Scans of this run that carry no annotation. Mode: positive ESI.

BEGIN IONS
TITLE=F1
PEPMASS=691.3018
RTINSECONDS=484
158.960 46
200.948 47
226.956 41
233.177 55
251.090 41
282.956 44
305.108 45
305.908 54
313.166 38
313.208 68
351.291 46
381.203 44
487.313 49
490.838 38
623.269 89
625.426 40
643.609 38
676.136 39
679.857 40
688.253 38
689.373 39
689.507 100
END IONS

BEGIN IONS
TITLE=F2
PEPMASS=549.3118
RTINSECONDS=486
200.956 15
222.174 13
235.211 12
249.112 14
304.895 13
311.126 19
327.232 12
332.346 14
347.199 12
357.129 100
358.140 37
377.202 12
411.176 11
421.225 11
435.236 12
452.320 13
466.808 11
482.277 11
491.304 13
505.263 11
509.310 12
547.323 13
END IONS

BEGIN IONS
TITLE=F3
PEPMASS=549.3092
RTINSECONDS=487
210.049 14
215.180 15
220.943 12
233.111 13
257.073 13
260.923 12
262.924 18
297.112 15
330.912 15
335.139 13
339.292 15
357.134 100
358.132 46
382.880 12
385.314 13
411.164 13
413.307 14
430.162 12
459.000 15
481.249 32
482.265 24
547.446 13
END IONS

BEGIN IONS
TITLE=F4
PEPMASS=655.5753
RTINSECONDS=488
281.078 7
294.870 7
330.911 7
337.087 7
337.230 7
338.243 9
339.286 100
340.287 15
341.282 8
351.257 6
384.918 6
387.292 6
401.253 6
482.365 8
515.804 7
517.270 8
561.353 7
567.267 10
575.349 7
588.446 12
623.237 6
653.278 13
END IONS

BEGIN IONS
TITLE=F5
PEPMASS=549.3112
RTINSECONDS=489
316.092 13
344.121 21
345.081 13
345.277 12
357.130 100
359.130 12
365.156 12
375.276 13
384.152 20
400.739 15
419.284 16
469.375 14
479.232 17
480.238 14
480.352 12
481.259 38
481.426 15
482.256 24
534.259 12
547.385 18
547.687 12
549.308 17
END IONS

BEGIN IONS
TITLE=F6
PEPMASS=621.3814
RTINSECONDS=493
129.985 21
164.924 39
200.951 20
226.953 20
302.679 20
336.920 20
376.242 19
381.028 20
431.170 21
468.303 23
471.285 27
503.314 37
513.246 22
523.318 20
529.331 42
530.324 26
536.352 27
547.243 22
563.349 100
564.364 79
591.262 28
619.409 28
END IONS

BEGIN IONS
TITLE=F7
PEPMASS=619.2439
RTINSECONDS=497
130.076 41
241.232 33
301.216 71
303.230 38
304.215 42
333.249 55
335.230 34
338.243 34
339.287 33
347.238 45
360.209 37
366.142 34
468.290 33
474.255 58
488.267 41
489.270 35
529.346 62
543.205 36
563.355 100
564.368 34
576.238 40
617.419 37
END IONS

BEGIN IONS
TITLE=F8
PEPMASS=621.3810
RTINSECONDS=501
133.099 44
142.936 42
177.090 49
201.135 61
219.104 44
226.956 47
243.942 61
262.923 64
274.152 57
278.894 49
289.143 46
291.205 44
328.202 43
335.245 47
351.183 43
455.795 47
523.327 52
529.329 96
530.333 100
560.378 49
614.929 46
619.221 48
END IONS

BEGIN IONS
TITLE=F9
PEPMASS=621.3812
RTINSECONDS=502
123.117 49
158.962 45
164.922 50
173.137 50
177.087 46
201.172 63
216.930 48
220.934 58
226.946 49
263.149 45
280.894 49
337.282 49
349.213 60
373.160 47
380.885 50
418.173 54
504.321 56
529.333 100
530.329 52
542.257 53
550.300 50
619.461 48
END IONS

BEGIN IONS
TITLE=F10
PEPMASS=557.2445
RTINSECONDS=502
173.087 33
199.144 37
200.956 100
216.914 33
256.907 32
262.910 44
301.212 46
327.219 29
360.335 36
445.331 27
456.232 28
466.922 34
488.303 39
498.235 33
513.244 31
514.282 43
518.258 31
529.235 29
539.175 27
539.241 29
541.220 31
555.328 34
END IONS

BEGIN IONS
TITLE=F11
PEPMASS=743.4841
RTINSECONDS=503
112.045 13
176.095 16
226.953 14
227.956 15
265.106 11
281.158 11
302.247 12
336.931 31
362.984 14
378.251 13
404.898 11
424.919 12
430.914 11
432.361 11
446.907 11
447.930 13
528.265 14
562.128 12
582.875 13
587.289 11
741.516 15
743.494 100
END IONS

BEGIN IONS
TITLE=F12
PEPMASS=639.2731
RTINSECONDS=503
158.968 34
245.152 33
280.895 33
284.989 43
349.942 37
352.905 33
371.221 33
377.251 51
448.246 34
487.223 35
519.296 34
551.412 36
552.286 40
563.244 36
565.247 87
566.256 67
580.264 100
605.858 38
607.257 49
620.271 36
637.277 57
637.378 48
END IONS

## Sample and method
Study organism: Scleractinia
MS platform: maXis
Preparation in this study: Scrapings from ARMS units extracted and analysed by LC-MS/MS on a Bruker maXis qTOF.
Sample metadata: setting: coral reef with pH gradient, Papua New Guinea; method: maXis qTOF LC-MS; material: ARMS unit scrapings
Project: Papua New Guinea pH gradient ARMS
Repository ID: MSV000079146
